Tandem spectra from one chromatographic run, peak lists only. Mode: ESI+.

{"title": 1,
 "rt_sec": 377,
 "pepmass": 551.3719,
 "mz": [105.0671, 141.0520, 199.0936, 225.0920, 235.1389, 239.0951, 285.0804, 298.1714, 304.1460, 337.1068, 339.2259, 351.1542, 355.2072, 365.1384, 392.7298, 398.1915, 406.2743, 409.8162, 423.2196, 426.2097, 465.2336, 474.2544],
 "intensity": [742, 697, 969, 894, 879, 1000, 667, 727, 697, 667, 636, 636, 621, 682, 803, 667, 818, 667, 742, 667, 833, 697]}

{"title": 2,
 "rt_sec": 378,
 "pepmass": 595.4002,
 "mz": [187.0271, 195.0257, 221.1156, 239.0880, 261.1416, 267.1319, 274.1021, 279.1567, 283.2350, 296.2292, 298.2159, 301.1409, 301.2169, 363.2012, 426.2505, 455.2140, 463.1678, 500.5399, 501.7206, 509.2775, 510.2668, 581.3503],
 "intensity": [579, 530, 723, 663, 518, 518, 603, 651, 711, 566, 566, 795, 518, 542, 530, 530, 530, 530, 566, 1000, 819, 603]}

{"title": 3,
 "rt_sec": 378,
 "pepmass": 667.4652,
 "mz": [149.1057, 213.0421, 237.1082, 239.0977, 240.0970, 257.1055, 269.1054, 273.1191, 333.2044, 335.1899, 336.1958, 351.1717, 353.1998, 354.2053, 357.1758, 358.1703, 365.1399, 371.2108, 430.2332, 463.2406, 481.2971, 535.3373],
 "intensity": [123, 130, 95, 1000, 105, 294, 140, 109, 99, 508, 150, 179, 426, 158, 202, 128, 144, 257, 103, 111, 101, 161]}

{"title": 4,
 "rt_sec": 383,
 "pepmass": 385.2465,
 "mz": [147.1123, 161.0191, 173.0926, 177.0536, 188.1119, 211.0646, 218.1245, 219.1008, 253.1568, 259.1297, 260.1263, 261.0709, 270.1668, 273.3021, 299.1610, 323.1945, 324.2005, 325.2120, 365.3246, 367.2204, 383.2220, 383.2683],
 "intensity": [307, 301, 343, 843, 307, 386, 711, 729, 422, 518, 404, 349, 325, 374, 584, 1000, 410, 464, 319, 645, 446, 428]}

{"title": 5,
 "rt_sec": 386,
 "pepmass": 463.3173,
 "mz": [121.1082, 127.0411, 147.8713, 151.1517, 156.0701, 163.0866, 168.9873, 172.0670, 177.0927, 207.1001, 227.1210, 231.0611, 243.1685, 259.1868, 289.1518, 323.1978, 357.1693, 383.2095, 383.2469, 423.0027, 424.9123, 425.9057],
 "intensity": [881, 672, 1000, 776, 986, 836, 776, 657, 701, 896, 687, 746, 701, 746, 672, 866, 986, 672, 896, 941, 701, 776]}

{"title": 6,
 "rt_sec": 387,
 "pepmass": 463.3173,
 "mz": [127.0401, 133.9833, 141.0686, 175.1430, 186.0853, 199.0853, 201.0220, 217.0436, 243.1190, 313.1814, 323.1602, 323.1937, 324.2040, 337.1837, 338.1602, 371.2449, 372.1351, 383.2143, 385.2914, 410.0298, 420.9868, 461.1060],
 "intensity": [639, 326, 306, 312, 306, 354, 306, 326, 618, 319, 326, 1000, 319, 319, 333, 319, 368, 340, 306, 306, 306, 306]}

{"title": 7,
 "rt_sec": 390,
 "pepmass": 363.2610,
 "mz": [72.0140, 93.0702, 119.0885, 127.0715, 137.0927, 151.0368, 165.0700, 193.0817, 193.1709, 194.1264, 195.0565, 233.1102, 240.2014, 274.0562, 284.0195, 286.3064, 287.3181, 289.1628, 344.2184, 347.2567, 353.1898, 361.2408],
 "intensity": [217, 236, 217, 222, 246, 232, 222, 1000, 241, 236, 217, 315, 212, 261, 222, 601, 311, 222, 222, 241, 212, 621]}

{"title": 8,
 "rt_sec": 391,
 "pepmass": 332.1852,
 "mz": [105.0733, 112.1261, 120.9921, 139.0125, 145.0989, 177.1266, 187.1089, 204.1037, 209.1185, 219.1391, 222.1872, 223.9469, 236.1716, 245.2227, 245.2418, 252.1763, 264.2417, 270.1561, 273.1838, 289.1511, 289.1779, 319.0091],
 "intensity": [588, 412, 402, 412, 412, 431, 421, 549, 412, 608, 510, 480, 480, 510, 608, 470, 657, 412, 402, 1000, 480, 451]}

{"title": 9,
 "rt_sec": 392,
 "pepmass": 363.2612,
 "mz": [119.0863, 137.1298, 141.9089, 143.0872, 159.0804, 175.1113, 193.0863, 198.9138, 207.1143, 218.1178, 233.1110, 245.1619, 261.9173, 286.3067, 295.1627, 297.2612, 301.2135, 303.2306, 336.1573, 340.1611, 343.2109, 361.2331],
 "intensity": [167, 150, 146, 150, 164, 157, 1000, 181, 199, 153, 188, 174, 254, 160, 150, 157, 178, 251, 181, 150, 153, 247]}

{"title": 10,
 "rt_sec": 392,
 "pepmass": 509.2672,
 "mz": [119.0841, 121.0621, 155.0597, 157.0270, 158.0279, 159.0327, 211.0643, 229.0867, 230.1060, 249.1511, 251.1626, 270.1820, 317.2198, 347.1897, 380.2177, 381.1984, 418.9028, 429.1523, 449.1959, 462.1447, 489.3205, 507.3223],
 "intensity": [331, 351, 285, 682, 311, 291, 311, 291, 305, 311, 285, 431, 318, 371, 298, 583, 291, 364, 457, 351, 464, 1000]}

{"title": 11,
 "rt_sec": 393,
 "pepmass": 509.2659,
 "mz": [115.0808, 119.0840, 138.1267, 145.1155, 157.0237, 158.0378, 191.1842, 201.0583, 321.8623, 322.2016, 324.0190, 327.2332, 335.1810, 339.1962, 343.1185, 350.2481, 365.7238, 384.0612, 387.2544, 404.0784, 405.1834, 507.3315],
 "intensity": [239, 141, 152, 219, 168, 209, 165, 168, 148, 152, 155, 165, 182, 152, 199, 148, 145, 182, 172, 172, 168, 1000]}

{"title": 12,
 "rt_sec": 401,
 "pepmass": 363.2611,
 "mz": [133.0862, 162.0107, 168.9536, 171.1206, 173.1311, 178.0946, 179.1080, 197.1215, 213.1613, 215.1418, 223.0988, 226.9489, 255.0794, 258.9433, 273.0587, 273.1804, 286.3098, 287.3120, 341.1939, 344.2220, 348.2771, 361.2369],
 "intensity": [874, 408, 427, 408, 437, 563, 456, 466, 456, 476, 427, 660, 466, 437, 417, 437, 874, 1000, 466, 534, 447, 709]}

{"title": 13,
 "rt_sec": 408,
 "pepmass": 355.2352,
 "mz": [104.9895, 105.0772, 107.0819, 185.0399, 197.2275, 220.9012, 221.0669, 221.1912, 244.9187, 263.1331, 271.1412, 275.0848, 279.1499, 279.1898, 289.9293, 314.1573, 318.1241, 323.1955, 325.2238, 329.1514, 352.3184, 353.2050],
 "intensity": [123, 179, 141, 138, 147, 138, 129, 161, 129, 126, 126, 135, 152, 135, 147, 147, 132, 129, 129, 158, 129, 1000]}

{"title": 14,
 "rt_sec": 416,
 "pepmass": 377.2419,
 "mz": [119.0843, 171.1130, 185.0863, 204.0982, 205.0318, 209.0410, 218.1475, 225.0742, 230.1274, 234.1483, 248.1610, 249.1640, 249.1923, 252.1227, 301.1966, 305.1262, 309.2092, 321.2349, 329.0397, 339.9230, 356.2374, 375.1089],
 "intensity": [358, 299, 351, 314, 351, 328, 321, 321, 445, 351, 1000, 358, 321, 336, 460, 328, 321, 336, 321, 343, 336, 365]}

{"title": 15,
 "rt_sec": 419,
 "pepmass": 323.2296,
 "mz": [135.0912, 136.9388, 147.1203, 151.0734, 152.0823, 165.1225, 192.1184, 197.0321, 213.1584, 221.1136, 231.1715, 233.1866, 249.1889, 251.0743, 277.1803, 278.1835, 283.2284, 294.2824, 305.2097, 305.2528, 321.1789, 321.2400],
 "intensity": [56, 75, 54, 56, 91, 74, 73, 57, 58, 839, 90, 95, 133, 59, 426, 78, 58, 205, 61, 74, 1000, 200]}

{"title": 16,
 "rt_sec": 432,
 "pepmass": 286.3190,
 "mz": [121.0999, 122.1058, 138.1409, 139.0476, 149.1300, 153.0908, 156.0029, 190.0852, 203.0444, 205.1998, 206.1954, 207.2031, 216.1910, 229.1500, 234.1951, 239.0152, 252.2014, 259.1450, 264.0216, 268.2951, 284.2072, 284.3266],
 "intensity": [215, 510, 215, 300, 210, 205, 250, 325, 205, 335, 455, 230, 220, 210, 245, 215, 470, 230, 210, 305, 235, 1000]}

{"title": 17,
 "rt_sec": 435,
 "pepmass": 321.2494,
 "mz": [56.9080, 107.0491, 128.9540, 177.1213, 190.1319, 190.9561, 191.1431, 193.0831, 194.0848, 232.0939, 232.1454, 236.1899, 240.1459, 277.1775, 287.1358, 288.1127, 292.1740, 300.0232, 303.1354, 319.1408, 319.2211, 319.2615],
 "intensity": [360, 313, 367, 367, 373, 393, 373, 1000, 380, 327, 327, 407, 320, 433, 373, 320, 367, 360, 327, 360, 613, 713]}

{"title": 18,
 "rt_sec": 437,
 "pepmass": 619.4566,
 "mz": [90.9758, 161.1278, 199.0879, 205.0401, 239.1075, 292.1738, 303.0089, 305.2093, 319.2343, 321.2394, 322.2395, 323.2145, 324.8616, 361.8749, 384.1161, 455.2735, 464.6682, 483.3383, 543.3397, 555.3323, 588.2665, 617.4197],
 "intensity": [83, 89, 76, 85, 81, 87, 87, 85, 91, 1000, 146, 78, 85, 93, 76, 89, 81, 87, 85, 83, 96, 85]}

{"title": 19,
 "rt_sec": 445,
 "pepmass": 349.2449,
 "mz": [109.0827, 134.1052, 135.0760, 157.1034, 186.9915, 192.1154, 205.1625, 220.1427, 220.1741, 221.1128, 235.1272, 237.1494, 252.1369, 256.1547, 261.1467, 262.1480, 265.1674, 304.1251, 307.1313, 318.2412, 329.0286, 332.2361],
 "intensity": [90, 100, 134, 92, 95, 102, 88, 1000, 113, 155, 187, 92, 93, 90, 768, 129, 86, 92, 113, 123, 88, 146]}

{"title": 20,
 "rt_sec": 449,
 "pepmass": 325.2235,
 "mz": [163.0844, 169.0627, 169.1015, 169.1532, 171.0819, 175.1644, 179.1058, 181.1009, 183.1152, 193.0855, 195.1180, 197.1331, 201.1239, 211.1586, 248.1224, 251.1127, 277.1758, 277.2084, 286.3121, 316.2112, 323.2159, 323.2572],
 "intensity": [303, 237, 242, 237, 429, 222, 222, 242, 227, 222, 237, 263, 217, 263, 237, 247, 252, 258, 252, 268, 369, 1000]}

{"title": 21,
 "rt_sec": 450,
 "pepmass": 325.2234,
 "mz": [104.0212, 107.0882, 111.1168, 127.0064, 131.0894, 137.0623, 139.0101, 183.1849, 185.1457, 215.1184, 215.1973, 225.2711, 257.1051, 268.1251, 269.1559, 279.1003, 285.1823, 287.1338, 291.2379, 320.6819, 323.2176, 323.2549],
 "intensity": [178, 182, 198, 202, 217, 178, 206, 186, 182, 182, 206, 178, 182, 206, 221, 186, 206, 202, 206, 217, 292, 1000]}

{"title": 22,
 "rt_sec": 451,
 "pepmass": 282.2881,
 "mz": [105.0732, 111.1147, 121.1038, 123.1116, 124.0519, 129.0783, 133.1023, 135.1213, 137.0343, 151.1150, 151.1517, 159.1207, 170.1535, 177.1625, 184.1685, 204.0724, 206.2074, 222.0091, 226.2071, 234.1419, 267.2101, 280.2601],
 "intensity": [644, 483, 540, 471, 552, 552, 460, 529, 494, 517, 758, 563, 494, 563, 1000, 494, 540, 471, 609, 586, 506, 758]}

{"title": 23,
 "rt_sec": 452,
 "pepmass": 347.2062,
 "mz": [123.1203, 141.0707, 143.0847, 149.0958, 165.0902, 171.1464, 201.1260, 207.0969, 221.1133, 222.1185, 225.1603, 261.1443, 268.2105, 290.6853, 303.2441, 304.2609, 305.2691, 339.0824, 341.1749, 344.2270, 345.1759, 345.2405],
 "intensity": [319, 245, 251, 245, 258, 337, 245, 245, 1000, 288, 295, 258, 392, 301, 307, 718, 356, 270, 264, 497, 656, 245]}

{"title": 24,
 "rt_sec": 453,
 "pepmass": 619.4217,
 "mz": [157.0809, 161.0973, 163.1143, 189.1614, 246.1348, 257.1941, 285.1202, 304.2610, 305.2083, 315.1846, 320.2209, 323.1903, 337.0930, 337.2354, 341.1776, 342.1780, 344.1699, 345.3783, 351.2096, 359.1946, 472.7336, 590.2612],
 "intensity": [73, 76, 82, 81, 73, 79, 129, 126, 226, 79, 137, 118, 79, 808, 1000, 512, 82, 86, 86, 150, 74, 76]}

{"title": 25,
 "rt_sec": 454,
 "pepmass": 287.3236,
 "mz": [131.0824, 147.0808, 155.1017, 163.0711, 187.1440, 191.1786, 213.1581, 238.1481, 244.1592, 267.2878, 268.2996, 282.0937, 285.1202, 285.1743, 285.2126, 285.2899],
 "intensity": [696, 678, 803, 625, 643, 821, 678, 732, 732, 660, 1000, 643, 982, 714, 750, 875]}

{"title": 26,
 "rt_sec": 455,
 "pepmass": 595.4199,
 "mz": [54.8933, 81.8957, 125.0602, 136.0923, 168.0854, 181.1191, 203.1804, 217.1928, 226.9618, 251.1971, 282.7527, 289.1402, 296.1605, 301.1920, 317.1786, 318.1811, 323.1962, 333.1747, 335.1877, 377.2892, 427.1135, 593.2899],
 "intensity": [67, 62, 57, 62, 63, 67, 64, 110, 74, 58, 64, 59, 57, 56, 1000, 239, 103, 82, 292, 61, 56, 61]}

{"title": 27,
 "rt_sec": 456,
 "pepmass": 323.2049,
 "mz": [134.9248, 145.1036, 151.0342, 161.1253, 162.1273, 164.1176, 168.0907, 203.2090, 207.1029, 210.0318, 211.0627, 223.0661, 223.1374, 233.1532, 236.1042, 251.1974, 264.2060, 275.2039, 276.1986, 289.2488, 307.2296, 321.2319],
 "intensity": [528, 416, 495, 517, 427, 697, 449, 506, 584, 438, 438, 416, 393, 495, 405, 416, 416, 393, 562, 1000, 461, 686]}

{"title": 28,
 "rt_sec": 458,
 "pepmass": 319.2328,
 "mz": [106.0732, 107.0861, 119.0819, 131.0867, 133.0977, 134.0822, 137.0599, 141.0755, 145.1039, 173.1285, 187.0652, 187.1497, 204.1121, 213.1177, 225.1665, 246.1851, 273.1814, 285.1676, 286.2239, 317.1206, 317.1790, 317.2466],
 "intensity": [273, 246, 230, 317, 230, 290, 273, 322, 322, 290, 240, 284, 284, 230, 240, 257, 388, 251, 251, 230, 1000, 645]}

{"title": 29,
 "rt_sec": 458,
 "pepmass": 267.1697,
 "mz": [45.9279, 70.9706, 103.0746, 109.8782, 111.1157, 123.1204, 137.1370, 145.1186, 151.1541, 159.1331, 173.1521, 183.1202, 191.0798, 207.0943, 209.0090, 211.2060, 224.1404, 229.2152, 239.8467, 249.1574, 251.2036, 267.1658],
 "intensity": [49, 44, 84, 57, 43, 43, 47, 51, 48, 44, 44, 43, 42, 39, 40, 225, 45, 1000, 38, 59, 40, 174]}

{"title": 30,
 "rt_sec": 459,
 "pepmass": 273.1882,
 "mz": [103.0753, 108.0831, 109.1025, 123.1159, 125.1181, 135.0495, 142.1198, 153.1252, 162.9720, 177.0972, 186.1570, 212.2066, 229.1528, 229.2134, 230.2178, 231.1062, 234.1234, 248.2323, 251.0299, 260.1037, 267.1614, 269.1458],
 "intensity": [82, 104, 86, 107, 111, 88, 90, 82, 117, 117, 92, 168, 86, 168, 1000, 98, 84, 88, 84, 109, 143, 90]}

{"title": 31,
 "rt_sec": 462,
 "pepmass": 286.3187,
 "mz": [105.0653, 130.8869, 131.1033, 163.1479, 173.1367, 177.1189, 190.0718, 197.0856, 212.2097, 229.2180, 230.2197, 248.1850, 257.1087, 261.1165, 266.1998, 267.1580, 268.1731, 269.1573, 275.7164, 284.2884, 284.3340],
 "intensity": [283, 239, 179, 214, 194, 184, 234, 244, 229, 368, 209, 204, 224, 219, 264, 1000, 189, 189, 244, 711, 383]}

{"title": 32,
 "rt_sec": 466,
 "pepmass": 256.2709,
 "mz": [59.9797, 93.0684, 97.0676, 101.0849, 130.1298, 135.1261, 139.1089, 161.9957, 173.9258, 199.1079, 204.1068, 212.9844, 213.0425, 213.1035, 213.1384, 215.0049, 231.0675, 233.8987, 237.2190, 240.2665, 254.1589],
 "intensity": [388, 398, 495, 417, 427, 563, 417, 359, 388, 427, 476, 379, 369, 505, 417, 379, 398, 408, 340, 1000, 369]}

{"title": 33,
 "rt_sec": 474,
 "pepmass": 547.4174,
 "mz": [45.9307, 158.0555, 162.0539, 184.1047, 207.0630, 212.2036, 217.0905, 235.1023, 253.1063, 273.1904, 289.9094, 291.2223, 293.0865, 293.1772, 294.1816, 311.1899, 312.1928, 327.1474, 329.1984, 330.2135, 480.3156, 545.3623],
 "intensity": [66, 78, 98, 66, 69, 69, 62, 87, 63, 69, 72, 72, 78, 1000, 233, 355, 101, 69, 101, 65, 84, 206]}

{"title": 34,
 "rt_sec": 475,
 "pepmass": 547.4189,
 "mz": [145.0965, 163.1452, 219.2099, 248.1628, 255.1528, 255.2334, 264.1900, 275.1645, 292.9026, 293.1781, 294.1825, 295.1815, 311.1870, 312.1940, 321.2276, 329.1997, 330.1979, 356.1397, 413.2765, 489.1625, 516.3005, 545.3620],
 "intensity": [29, 30, 41, 32, 30, 44, 30, 30, 29, 1000, 222, 29, 537, 59, 33, 65, 28, 34, 34, 34, 33, 48]}

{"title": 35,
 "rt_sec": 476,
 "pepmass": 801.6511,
 "mz": [218.8271, 293.1778, 294.1828, 295.1850, 311.1890, 311.2369, 312.1925, 329.2003, 334.2083, 351.2589, 395.3138, 425.2081, 451.2234, 479.3040, 547.4027, 548.4066, 549.4072, 550.4133, 551.3842, 559.2920, 636.2882, 647.4263],
 "intensity": [29, 1000, 157, 72, 585, 40, 116, 78, 41, 29, 30, 29, 28, 29, 688, 369, 56, 33, 40, 29, 31, 36]}

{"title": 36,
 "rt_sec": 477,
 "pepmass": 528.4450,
 "mz": [123.1161, 135.1122, 149.1297, 153.1276, 155.1020, 171.1390, 239.1631, 245.1122, 251.0966, 254.1834, 256.2303, 274.2038, 277.2258, 293.1801, 311.1891, 317.7273, 329.1965, 363.2661, 401.3114, 422.8392, 505.3386, 525.2784],
 "intensity": [82, 87, 142, 113, 82, 105, 85, 83, 83, 105, 124, 85, 96, 1000, 562, 83, 124, 98, 90, 98, 133, 135]}

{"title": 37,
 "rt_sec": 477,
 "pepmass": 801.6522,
 "mz": [293.1784, 294.1837, 295.1836, 297.1743, 299.1931, 311.1890, 312.1896, 318.8457, 329.2014, 353.2685, 367.2485, 411.2640, 473.2583, 545.3601, 547.4013, 548.4056, 549.2805, 549.4101, 550.4040, 588.4351, 663.7529, 799.4690],
 "intensity": [1000, 194, 55, 40, 49, 522, 89, 40, 73, 41, 39, 37, 81, 45, 723, 330, 37, 91, 41, 38, 39, 62]}

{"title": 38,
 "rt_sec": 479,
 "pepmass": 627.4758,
 "mz": [173.1365, 203.0730, 245.1590, 249.1483, 283.2688, 293.1771, 294.1843, 299.1949, 300.1975, 311.1889, 349.2047, 351.2141, 351.2516, 352.2526, 353.2543, 368.1930, 371.1863, 372.1922, 373.2150, 374.2180, 559.3549, 625.4282],
 "intensity": [69, 62, 67, 114, 68, 279, 67, 1000, 236, 68, 93, 68, 297, 87, 83, 80, 119, 91, 782, 312, 67, 83]}

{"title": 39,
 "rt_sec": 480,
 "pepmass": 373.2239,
 "mz": [109.0994, 119.0755, 122.0540, 129.0647, 207.1004, 219.0919, 223.0958, 229.1199, 247.1234, 247.1467, 255.1240, 293.1771, 294.1836, 304.1984, 311.1898, 312.2014, 315.1858, 329.2178, 338.3138, 358.2383, 371.1625, 371.2481],
 "intensity": [270, 196, 201, 265, 873, 211, 206, 201, 363, 314, 279, 736, 397, 201, 549, 427, 201, 201, 196, 250, 304, 1000]}

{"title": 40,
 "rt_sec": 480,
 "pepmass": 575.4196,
 "mz": [149.1422, 210.1905, 224.1255, 229.1350, 247.0478, 263.1307, 265.1450, 278.2022, 299.1946, 300.1974, 313.1496, 314.2197, 318.1742, 320.2188, 385.1975, 423.2974, 435.2304, 447.3293, 534.4140, 543.3259, 573.3325, 573.3883],
 "intensity": [110, 130, 198, 115, 112, 147, 110, 156, 1000, 217, 112, 159, 120, 115, 110, 112, 110, 125, 161, 127, 120, 147]}

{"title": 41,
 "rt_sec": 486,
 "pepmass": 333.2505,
 "mz": [110.9701, 134.0455, 146.0980, 153.1255, 187.1090, 200.8754, 221.1113, 246.8572, 254.8541, 263.2528, 267.2089, 270.0810, 274.1182, 275.2042, 281.2393, 292.9470, 293.1767, 311.1858, 313.8476, 323.2248, 331.2190, 331.2518],
 "intensity": [350, 371, 336, 385, 322, 447, 336, 329, 357, 357, 503, 343, 336, 462, 322, 343, 413, 1000, 371, 336, 902, 413]}

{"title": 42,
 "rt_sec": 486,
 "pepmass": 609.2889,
 "mz": [107.0801, 227.1422, 269.1464, 439.2760, 459.2299, 462.2010, 476.2202, 485.2451, 491.2290, 500.2023, 503.2367, 504.2188, 507.2317, 515.2314, 516.2434, 531.2473, 535.2266, 549.2538, 550.2594, 551.2598, 559.2387, 591.2617],
 "intensity": [298, 309, 488, 316, 316, 530, 309, 316, 321, 309, 387, 666, 316, 399, 387, 1000, 375, 375, 762, 434, 774, 595]}

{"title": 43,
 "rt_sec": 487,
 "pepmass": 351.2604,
 "mz": [53.9186, 99.1234, 117.0385, 135.0820, 137.0554, 181.0647, 195.0926, 220.1065, 221.1143, 222.1205, 223.1018, 240.1534, 240.1767, 263.1784, 271.1186, 279.2268, 310.2684, 312.2346, 333.2446, 343.1946, 344.9352, 349.2110],
 "intensity": [52, 69, 76, 72, 64, 165, 55, 55, 1000, 72, 59, 59, 53, 53, 65, 60, 95, 65, 57, 53, 53, 730]}

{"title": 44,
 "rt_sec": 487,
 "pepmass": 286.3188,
 "mz": [54.9479, 123.1205, 125.1316, 135.1167, 155.1019, 163.9035, 167.0062, 171.1129, 183.1122, 185.1214, 207.2119, 215.1798, 217.0875, 217.1667, 223.1999, 225.2157, 227.9196, 243.2326, 244.2387, 249.2644, 261.2477, 284.2939],
 "intensity": [217, 288, 245, 370, 250, 228, 250, 288, 223, 196, 478, 255, 250, 239, 245, 386, 212, 1000, 777, 277, 212, 419]}

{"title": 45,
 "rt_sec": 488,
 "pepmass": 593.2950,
 "mz": [218.1268, 221.1293, 282.1803, 286.3082, 291.2256, 302.1505, 332.1084, 334.1304, 343.1944, 349.2108, 410.1990, 413.2723, 427.3198, 435.2721, 458.5496, 519.2756, 539.2745, 549.2474, 557.3137, 568.5045, 578.2501, 591.3458],
 "intensity": [254, 254, 265, 271, 271, 265, 249, 294, 898, 1000, 328, 254, 265, 271, 260, 254, 576, 395, 260, 277, 480, 254]}

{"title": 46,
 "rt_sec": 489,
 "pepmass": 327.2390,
 "mz": [133.1069, 156.0949, 159.0905, 163.1094, 184.0073, 187.1496, 199.1450, 204.0354, 209.1238, 247.1321, 258.1912, 278.9950, 280.2385, 282.1375, 285.2772, 286.3051, 286.3350, 291.8915, 301.2653, 305.2475, 325.1631, 325.2596],
 "intensity": [584, 646, 846, 646, 584, 584, 815, 646, 600, 784, 815, 739, 692, 769, 1000, 584, 739, 584, 677, 569, 1000, 662]}

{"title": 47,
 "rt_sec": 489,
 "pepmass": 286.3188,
 "mz": [105.0696, 125.1338, 127.0468, 130.1136, 131.0887, 133.0977, 143.0896, 143.8811, 159.1181, 161.0950, 185.1464, 199.1441, 199.8806, 215.0892, 223.2057, 243.2311, 244.2312, 262.2492, 269.2303, 282.2979, 284.2947, 284.3230],
 "intensity": [161, 119, 176, 119, 131, 128, 128, 131, 131, 131, 116, 140, 149, 125, 122, 1000, 203, 119, 179, 134, 466, 185]}

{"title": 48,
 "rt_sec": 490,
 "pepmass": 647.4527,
 "mz": [120.0895, 175.1453, 181.1191, 210.1383, 221.0432, 243.0658, 259.1255, 293.0996, 314.2137, 329.2127, 343.1926, 344.1982, 345.1938, 347.1768, 361.2013, 435.2133, 446.2560, 535.9097, 541.6472, 562.3514, 582.4109, 645.5323],
 "intensity": [51, 52, 68, 68, 67, 51, 61, 59, 52, 59, 1000, 201, 93, 51, 111, 63, 64, 59, 55, 69, 56, 54]}

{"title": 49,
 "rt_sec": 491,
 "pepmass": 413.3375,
 "mz": [135.1117, 207.0165, 246.2251, 261.1668, 265.1606, 272.2354, 286.2266, 293.1738, 299.1910, 321.2480, 326.3118, 327.2148, 333.2431, 343.1822, 349.1720, 349.2043, 355.2302, 357.2231, 382.7396, 411.1885, 411.2455, 411.3787],
 "intensity": [344, 344, 385, 369, 426, 393, 385, 352, 369, 336, 344, 336, 352, 689, 426, 1000, 361, 344, 401, 549, 451, 393]}

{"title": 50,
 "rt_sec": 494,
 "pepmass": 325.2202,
 "mz": [123.0896, 130.0978, 133.1000, 141.9919, 178.1265, 193.0768, 193.1564, 195.0342, 219.0831, 221.8075, 245.0716, 251.2005, 261.9754, 285.2752, 286.3073, 291.7080, 296.2293, 305.1781, 319.1953, 323.1529, 323.2066, 323.2548],
 "intensity": [591, 576, 636, 636, 606, 621, 621, 697, 773, 651, 576, 878, 666, 1000, 697, 621, 576, 758, 894, 591, 863, 727]}

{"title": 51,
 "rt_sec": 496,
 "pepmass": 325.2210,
 "mz": [109.1013, 110.1056, 155.0819, 159.0853, 180.0225, 180.1801, 193.0904, 220.9396, 227.0847, 243.2318, 264.2380, 277.2134, 280.8316, 281.1824, 282.1773, 283.1577, 293.7064, 295.0825, 300.9576, 309.1925, 322.1158, 323.2849],
 "intensity": [414, 455, 455, 556, 455, 566, 414, 404, 424, 434, 444, 1000, 596, 586, 455, 687, 515, 414, 444, 404, 495, 606]}

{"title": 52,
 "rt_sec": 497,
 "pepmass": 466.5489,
 "mz": [167.0343, 235.7861, 243.9386, 254.1710, 261.1190, 283.0573, 285.0532, 299.1995, 319.2028, 333.1897, 335.1580, 335.1945, 356.2217, 386.2290, 387.1818, 387.2545, 404.1745, 413.7979, 463.2790, 464.2819, 464.7752, 465.0241],
 "intensity": [524, 643, 512, 654, 583, 428, 464, 512, 1000, 500, 631, 654, 476, 547, 702, 535, 512, 440, 631, 440, 678, 452]}

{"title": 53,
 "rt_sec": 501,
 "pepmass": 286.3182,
 "mz": [95.0835, 124.0053, 159.0629, 173.1547, 177.1609, 197.0264, 206.2016, 220.9273, 224.2238, 239.0890, 242.1116, 247.8947, 268.2961, 276.1059, 284.1971, 284.2930, 284.3246],
 "intensity": [597, 736, 695, 639, 611, 514, 709, 403, 569, 653, 611, 431, 597, 486, 500, 931, 1000]}

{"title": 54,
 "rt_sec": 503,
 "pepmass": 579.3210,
 "mz": [109.0600, 123.0830, 129.9844, 197.1328, 220.9311, 221.0169, 234.1542, 247.1886, 264.2288, 280.8221, 295.0865, 307.1980, 325.1956, 374.9468, 379.1708, 424.8960, 440.3108, 442.8762, 476.2155, 504.7659, 549.2583, 577.4155],
 "intensity": [592, 676, 620, 620, 620, 817, 578, 747, 718, 606, 662, 733, 606, 747, 606, 578, 578, 606, 620, 620, 972, 1000]}

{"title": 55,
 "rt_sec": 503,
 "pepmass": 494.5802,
 "mz": [152.9457, 184.8832, 199.0571, 200.0974, 215.1214, 226.9501, 270.3135, 280.8821, 288.9217, 293.1546, 307.0585, 307.2329, 313.2166, 341.1642, 356.9024, 443.2976, 444.1613, 450.8596, 458.9844, 491.2731, 492.2661, 492.5488],
 "intensity": [672, 734, 703, 672, 547, 609, 594, 734, 1000, 547, 781, 797, 703, 562, 578, 547, 656, 656, 844, 578, 609, 562]}

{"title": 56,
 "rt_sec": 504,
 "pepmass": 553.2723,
 "mz": [191.1044, 199.0738, 214.0600, 224.1701, 256.1580, 262.1331, 277.7950, 288.9136, 296.1093, 299.3028, 349.8833, 361.9088, 370.9109, 424.2516, 470.1584, 481.2314, 498.0450, 507.2097, 530.1663, 546.8104, 551.1565, 551.3463],
 "intensity": [1000, 667, 930, 649, 684, 719, 649, 667, 807, 807, 737, 649, 649, 737, 702, 649, 649, 684, 807, 895, 772, 947]}

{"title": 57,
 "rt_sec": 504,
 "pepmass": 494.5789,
 "mz": [147.1195, 174.0882, 226.9619, 229.0113, 241.1552, 276.8636, 288.9229, 309.3607, 315.9060, 319.1367, 347.2711, 355.1110, 357.2367, 364.9213, 365.2560, 411.1505, 445.1871, 453.8307, 474.0069, 491.3431, 491.3917, 491.7138],
 "intensity": [535, 488, 523, 500, 488, 558, 442, 512, 535, 419, 477, 442, 465, 419, 465, 570, 477, 430, 546, 1000, 488, 651]}

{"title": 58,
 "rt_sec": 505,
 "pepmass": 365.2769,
 "mz": [110.0411, 149.0903, 158.9624, 169.0106, 193.1186, 207.1317, 222.1584, 223.1662, 226.9520, 236.9460, 238.1423, 251.1628, 255.1209, 263.1599, 264.1667, 305.2443, 308.7698, 319.1923, 331.2820, 337.2020, 347.2553, 363.2526],
 "intensity": [160, 268, 143, 128, 128, 128, 143, 140, 149, 146, 152, 230, 152, 1000, 195, 155, 140, 137, 149, 178, 315, 207]}

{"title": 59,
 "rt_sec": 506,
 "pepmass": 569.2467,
 "mz": [105.0712, 129.9844, 139.9150, 206.0818, 226.9510, 242.9266, 249.1419, 294.9361, 301.1274, 308.0498, 321.1562, 325.1561, 327.1437, 362.9209, 382.3359, 388.8457, 397.2311, 435.1600, 463.1853, 483.0587, 494.5562, 508.5065],
 "intensity": [480, 535, 726, 658, 1000, 891, 575, 493, 521, 575, 493, 671, 575, 630, 535, 521, 507, 493, 562, 535, 589, 521]}

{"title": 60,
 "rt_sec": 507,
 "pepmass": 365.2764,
 "mz": [110.0307, 149.0183, 157.0288, 158.0430, 158.9634, 177.0604, 181.1220, 189.0632, 219.0743, 223.1226, 226.9477, 227.0041, 237.1441, 251.1552, 262.1559, 263.1610, 264.1622, 287.2014, 299.1927, 345.3234, 347.2542, 362.2425],
 "intensity": [161, 85, 86, 86, 169, 90, 83, 96, 90, 85, 130, 90, 93, 91, 93, 1000, 201, 93, 95, 102, 217, 93]}

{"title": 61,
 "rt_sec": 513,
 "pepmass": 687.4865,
 "mz": [119.0866, 126.0955, 170.9700, 226.9521, 270.1467, 315.1963, 355.1718, 355.2267, 356.2309, 356.9031, 357.2263, 358.2353, 360.8959, 369.1776, 377.3329, 385.2374, 478.2076, 520.2158, 578.2704, 619.3989, 684.4348, 685.4902],
 "intensity": [71, 101, 77, 77, 71, 90, 97, 1000, 172, 77, 120, 75, 108, 82, 77, 82, 84, 77, 90, 75, 222, 71]}

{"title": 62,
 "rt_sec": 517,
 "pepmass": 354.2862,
 "mz": [121.1041, 161.1359, 172.8777, 216.9239, 241.0881, 255.1565, 258.1152, 263.0984, 272.1493, 276.2027, 288.9247, 295.2821, 306.2960, 309.1670, 311.8944, 312.9814, 313.2869, 313.3195, 315.8434, 351.2708, 352.2322, 352.3219],
 "intensity": [418, 406, 418, 549, 483, 461, 637, 571, 593, 549, 396, 549, 418, 549, 384, 406, 791, 473, 396, 429, 1000, 506]}

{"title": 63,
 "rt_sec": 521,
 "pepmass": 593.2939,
 "mz": [165.1260, 217.1106, 226.9516, 256.9021, 385.2477, 433.2349, 460.2207, 461.2260, 462.2422, 463.2487, 473.2356, 489.2715, 505.2208, 519.2294, 533.2539, 534.2573, 535.2615, 549.2370, 565.2266, 565.2690, 567.2625, 577.2924],
 "intensity": [107, 167, 278, 111, 107, 114, 247, 281, 126, 109, 133, 121, 225, 114, 1000, 341, 162, 123, 169, 109, 177, 121]}

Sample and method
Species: Cyanobacteria
MS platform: maXis
Preparation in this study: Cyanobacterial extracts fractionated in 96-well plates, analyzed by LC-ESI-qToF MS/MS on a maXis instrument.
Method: LC-ESI-qToF MS/MS, maXis
Dataset: Cyanobacteria
Accession: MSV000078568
